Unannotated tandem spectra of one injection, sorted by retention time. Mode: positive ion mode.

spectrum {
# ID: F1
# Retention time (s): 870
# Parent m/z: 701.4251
pk 333.206 100
pk 351.217 42
pk 334.209 23
pk 221.080 9
pk 352.220 9
pk 335.212 3
}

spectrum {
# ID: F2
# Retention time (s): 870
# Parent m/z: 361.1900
pk 329.174 100
pk 93.070 45
pk 207.103 31
pk 330.178 24
pk 301.181 24
pk 121.064 12
pk 245.114 12
pk 302.181 12
pk 231.105 11
pk 94.075 9
pk 205.091 9
pk 271.136 9
pk 189.090 8
pk 299.164 8
pk 91.054 7
pk 217.090 6
pk 246.124 6
pk 208.104 6
pk 232.102 6
pk 95.048 5
pk 159.080 5
pk 218.087 5
}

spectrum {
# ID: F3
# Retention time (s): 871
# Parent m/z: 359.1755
pk 93.070 100
pk 329.176 47
pk 207.102 34
pk 245.119 21
pk 301.182 17
pk 299.164 15
pk 231.103 12
pk 205.086 11
pk 95.049 11
pk 271.134 11
pk 217.088 11
pk 232.109 10
pk 121.065 10
pk 189.092 10
pk 187.078 8
pk 94.075 8
pk 243.103 7
pk 159.083 7
pk 95.083 7
pk 330.175 6
pk 233.114 6
pk 208.104 6
}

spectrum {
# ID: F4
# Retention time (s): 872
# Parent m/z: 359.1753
pk 93.069 100
pk 207.102 32
pk 329.175 32
pk 245.116 22
pk 95.049 18
pk 231.101 17
pk 189.091 14
pk 299.164 14
pk 121.065 13
pk 217.085 13
pk 271.133 13
pk 205.085 13
pk 301.181 12
pk 94.074 10
pk 232.107 10
pk 159.080 9
pk 187.075 7
pk 327.155 7
pk 91.053 7
pk 217.123 7
pk 127.076 6
pk 208.101 6
}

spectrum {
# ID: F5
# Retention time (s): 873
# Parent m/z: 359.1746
pk 93.070 100
pk 207.101 36
pk 245.117 23
pk 329.177 16
pk 95.049 15
pk 231.101 14
pk 299.166 13
pk 189.091 13
pk 205.083 13
pk 232.107 10
pk 271.132 10
pk 217.085 9
pk 91.055 9
pk 94.074 9
pk 243.099 9
pk 121.067 8
pk 301.177 7
pk 327.158 7
pk 187.078 6
pk 171.081 6
pk 127.073 6
pk 159.080 5
}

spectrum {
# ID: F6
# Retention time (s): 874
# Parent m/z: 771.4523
pk 315.197 100
pk 333.205 43
pk 403.249 30
pk 316.200 23
pk 334.212 13
pk 351.218 11
pk 352.223 10
pk 191.065 9
pk 421.257 8
pk 231.091 7
pk 317.202 7
pk 205.082 6
pk 331.187 6
pk 245.124 5
pk 273.178 5
}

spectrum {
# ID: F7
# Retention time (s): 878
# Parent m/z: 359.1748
pk 93.070 100
pk 207.100 34
pk 121.065 14
pk 231.104 14
pk 205.086 13
pk 245.118 11
pk 217.086 10
pk 271.133 10
pk 189.091 9
pk 91.054 8
pk 299.165 8
pk 94.074 7
pk 95.049 7
pk 243.102 7
pk 159.081 6
pk 77.038 6
pk 95.086 6
pk 208.106 5
pk 232.109 4
pk 187.078 4
pk 281.153 4
pk 253.155 3
}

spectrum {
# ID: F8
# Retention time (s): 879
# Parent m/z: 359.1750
pk 93.070 100
pk 207.102 33
pk 121.065 13
pk 245.118 13
pk 205.086 13
pk 231.102 12
pk 271.133 11
pk 217.087 10
pk 189.090 10
pk 91.054 8
pk 299.165 8
pk 95.049 6
pk 159.081 6
pk 94.074 6
pk 187.077 6
pk 77.039 5
pk 243.102 5
pk 95.086 5
pk 232.107 4
pk 208.106 4
pk 161.096 4
pk 153.092 4
}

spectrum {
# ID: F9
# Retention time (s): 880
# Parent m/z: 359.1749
pk 93.070 100
pk 207.102 33
pk 121.065 14
pk 231.102 13
pk 245.117 13
pk 205.085 12
pk 271.134 10
pk 217.086 10
pk 299.164 9
pk 189.091 8
pk 91.054 8
pk 94.074 7
pk 187.075 6
pk 159.081 6
pk 95.049 6
pk 243.103 5
pk 95.086 5
pk 217.114 5
pk 232.107 5
pk 77.038 4
pk 281.154 4
pk 153.091 4
}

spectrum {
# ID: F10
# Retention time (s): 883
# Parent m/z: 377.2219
pk 205.086 100
pk 161.097 35
pk 206.090 19
pk 191.069 13
pk 219.102 12
pk 247.095 10
pk 273.219 7
pk 187.077 6
pk 317.220 5
pk 248.104 4
pk 299.203 4
pk 261.150 3
pk 233.087 3
pk 147.082 3
pk 203.106 3
pk 213.121 3
pk 261.110 3
pk 272.200 3
pk 149.090 3
pk 188.070 3
pk 245.159 2
pk 263.058 2
}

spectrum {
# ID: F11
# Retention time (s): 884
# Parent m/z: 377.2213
pk 205.086 100
pk 161.097 22
pk 206.091 12
pk 187.074 10
pk 247.095 9
pk 191.072 9
pk 219.105 6
pk 299.207 5
pk 147.082 3
pk 273.216 3
pk 233.115 3
pk 162.097 3
pk 177.054 2
pk 192.072 2
}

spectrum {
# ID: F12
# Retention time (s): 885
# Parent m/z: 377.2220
pk 205.086 100
pk 161.097 26
pk 206.089 12
pk 219.102 11
pk 191.070 9
pk 187.076 7
pk 247.098 7
pk 299.201 5
pk 162.099 4
pk 273.221 3
pk 317.209 3
pk 147.081 2
}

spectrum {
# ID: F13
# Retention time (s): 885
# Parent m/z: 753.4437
pk 359.221 100
pk 377.231 92
pk 247.095 77
pk 360.223 25
pk 378.235 25
pk 248.098 11
pk 317.211 9
pk 315.236 8
pk 273.218 8
pk 379.232 4
pk 318.216 3
pk 299.209 3
pk 249.101 2
pk 361.223 2
pk 233.076 2
pk 274.226 2
pk 161.092 2
}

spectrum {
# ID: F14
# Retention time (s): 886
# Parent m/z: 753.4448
pk 359.221 100
pk 377.232 96
pk 247.097 70
pk 360.225 22
pk 378.235 22
pk 248.097 9
pk 315.232 7
pk 317.208 6
pk 273.223 6
pk 205.085 5
pk 299.200 4
pk 361.226 4
pk 341.206 3
pk 203.105 2
pk 379.242 2
}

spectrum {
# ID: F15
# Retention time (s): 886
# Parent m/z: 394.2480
pk 205.085 100
pk 247.096 29
pk 161.097 23
pk 206.089 16
pk 219.100 9
pk 191.070 9
pk 273.220 8
pk 317.209 8
pk 203.108 6
pk 248.099 5
pk 299.203 5
pk 187.077 4
pk 261.107 3
pk 318.209 3
pk 207.087 2
pk 376.261 2
pk 147.080 2
pk 162.099 2
}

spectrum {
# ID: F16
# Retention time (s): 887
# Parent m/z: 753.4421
pk 377.232 100
pk 359.220 99
pk 247.096 64
pk 378.236 24
pk 360.225 22
pk 248.098 9
pk 273.223 8
pk 315.231 7
pk 317.211 6
pk 205.086 4
pk 299.199 4
pk 261.111 2
pk 379.234 2
pk 361.231 2
pk 233.080 2
}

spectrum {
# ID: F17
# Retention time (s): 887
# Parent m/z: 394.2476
pk 205.086 100
pk 247.096 32
pk 161.096 24
pk 206.090 16
pk 191.072 11
pk 317.211 10
pk 219.102 10
pk 273.224 8
pk 187.073 6
pk 248.100 6
pk 299.203 5
pk 261.114 4
pk 203.110 3
pk 162.098 3
pk 147.079 2
pk 233.083 2
pk 318.216 2
pk 376.255 2
pk 274.231 2
}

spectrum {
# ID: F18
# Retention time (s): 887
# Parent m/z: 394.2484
pk 205.086 100
pk 247.096 37
pk 161.096 22
pk 206.090 12
pk 191.070 11
pk 219.102 9
pk 273.219 9
pk 299.199 7
pk 317.213 6
pk 248.101 6
pk 187.076 5
pk 203.107 5
pk 261.111 4
pk 162.101 3
}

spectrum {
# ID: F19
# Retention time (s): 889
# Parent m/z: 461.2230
pk 131.049 100
pk 257.115 16
pk 191.068 12
pk 132.053 10
pk 239.104 7
pk 313.187 6
pk 103.052 6
pk 295.174 5
pk 109.095 5
pk 314.178 5
pk 267.189 4
pk 187.108 4
pk 231.111 4
pk 217.088 4
pk 95.065 4
pk 159.079 4
pk 203.065 4
pk 203.105 3
pk 243.138 3
pk 123.114 3
pk 389.374 3
pk 205.102 3
}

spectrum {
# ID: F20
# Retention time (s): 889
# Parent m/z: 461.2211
pk 131.049 100
pk 191.071 13
pk 257.116 12
pk 132.051 10
pk 103.055 10
pk 239.103 7
pk 313.176 6
pk 109.100 6
pk 213.135 6
pk 243.130 4
pk 314.208 4
pk 203.064 4
pk 217.084 4
pk 205.087 3
pk 95.083 3
pk 192.072 3
pk 123.118 3
pk 183.115 3
pk 228.139 3
pk 271.140 3
pk 133.085 3
}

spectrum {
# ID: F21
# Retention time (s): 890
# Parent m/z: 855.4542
pk 313.178 100
pk 131.049 55
pk 257.115 51
pk 461.235 25
pk 377.235 16
pk 314.182 14
pk 109.102 11
pk 258.118 11
pk 359.218 10
pk 315.221 9
pk 271.132 7
pk 462.238 7
pk 247.095 7
pk 132.053 7
pk 443.228 5
pk 205.081 5
pk 444.228 5
pk 229.086 4
pk 360.224 4
pk 378.241 4
pk 314.252 3
pk 331.227 3
}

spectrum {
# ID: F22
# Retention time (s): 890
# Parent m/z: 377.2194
pk 205.086 100
pk 161.096 25
pk 191.070 10
pk 206.088 10
pk 219.103 8
pk 247.096 7
pk 187.076 5
pk 162.101 3
pk 273.219 2
pk 317.209 2
pk 299.203 2
}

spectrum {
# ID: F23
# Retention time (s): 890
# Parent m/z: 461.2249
pk 131.049 100
pk 191.070 17
pk 257.113 15
pk 313.177 13
pk 103.054 9
pk 109.102 8
pk 203.059 7
pk 132.053 6
pk 123.117 6
pk 231.092 5
pk 239.103 5
pk 205.086 5
pk 314.181 5
pk 77.039 5
pk 240.096 4
pk 145.066 4
pk 195.118 4
pk 95.081 3
pk 271.129 3
pk 147.079 3
pk 258.120 3
pk 217.063 3
}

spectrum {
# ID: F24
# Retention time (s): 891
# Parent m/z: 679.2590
pk 661.262 100
pk 662.267 39
pk 643.370 26
pk 643.239 24
pk 531.151 22
pk 313.176 20
pk 644.233 19
}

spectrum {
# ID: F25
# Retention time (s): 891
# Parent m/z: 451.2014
pk 105.033 100
pk 311.167 24
pk 109.099 21
pk 207.068 11
pk 329.172 11
pk 221.075 9
pk 189.055 9
pk 95.088 8
pk 259.128 8
pk 273.110 8
pk 255.105 7
pk 235.088 7
pk 312.167 6
pk 106.037 6
pk 219.073 6
pk 233.083 6
pk 247.100 5
pk 239.216 5
pk 215.070 4
pk 217.087 4
pk 215.126 4
pk 201.050 4
}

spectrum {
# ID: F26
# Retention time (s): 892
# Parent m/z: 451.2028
pk 105.033 100
pk 311.161 25
pk 207.065 21
pk 109.100 13
pk 329.173 8
pk 235.092 7
pk 312.171 7
pk 233.082 6
pk 189.061 6
pk 215.074 5
pk 255.105 5
pk 95.086 5
pk 77.036 5
pk 247.097 5
pk 259.126 4
pk 229.118 4
pk 269.116 4
pk 203.066 4
pk 273.113 4
pk 245.113 4
pk 330.181 4
pk 106.039 3
}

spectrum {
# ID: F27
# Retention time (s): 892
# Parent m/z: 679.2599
pk 661.268 100
pk 662.258 36
pk 531.125 20
pk 349.202 15
pk 123.117 15
pk 663.334 14
pk 619.613 13
}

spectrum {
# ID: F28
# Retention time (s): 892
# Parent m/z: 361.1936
pk 93.070 100
pk 329.173 57
pk 207.103 33
pk 205.088 25
pk 361.199 21
pk 231.102 19
pk 121.065 18
pk 189.091 15
pk 301.178 14
pk 330.176 13
pk 94.073 13
pk 245.120 13
pk 271.138 12
pk 208.107 12
pk 161.097 12
pk 217.084 11
pk 95.049 9
pk 91.055 9
pk 206.090 9
pk 187.078 8
pk 191.104 8
pk 159.081 8
}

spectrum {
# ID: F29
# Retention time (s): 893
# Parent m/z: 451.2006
pk 105.034 100
pk 311.164 33
pk 207.066 25
pk 255.097 14
pk 189.052 14
pk 329.179 14
pk 109.103 13
pk 312.167 10
pk 106.036 8
pk 233.082 8
pk 95.085 8
pk 235.096 7
pk 221.082 7
pk 241.090 7
pk 273.113 7
pk 245.083 6
pk 259.132 6
pk 247.095 6
pk 311.227 5
pk 203.069 5
pk 267.193 5
pk 77.040 5
}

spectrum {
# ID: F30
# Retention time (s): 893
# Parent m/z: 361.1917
pk 329.174 100
pk 93.069 98
pk 207.101 46
pk 301.180 30
pk 330.177 24
pk 231.100 21
pk 205.089 21
pk 121.065 20
pk 189.092 18
pk 245.122 18
pk 94.072 17
pk 271.134 15
pk 95.085 12
pk 217.089 11
pk 208.103 10
pk 283.171 10
pk 159.081 10
pk 95.049 9
pk 299.161 9
pk 232.108 9
pk 217.118 9
pk 161.098 9
}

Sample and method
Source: Eremophila decipiens
MS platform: micrOTOF-Q II
Preparation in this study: Leaf material extracted (weight normalised), 50% acetonitrile extract, LC-MS/MS on micrOTOF-Q II, used for feature-based molecular networking.
Material: leaf extract
Setting: eremean
Phylogenetic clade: h14
Study: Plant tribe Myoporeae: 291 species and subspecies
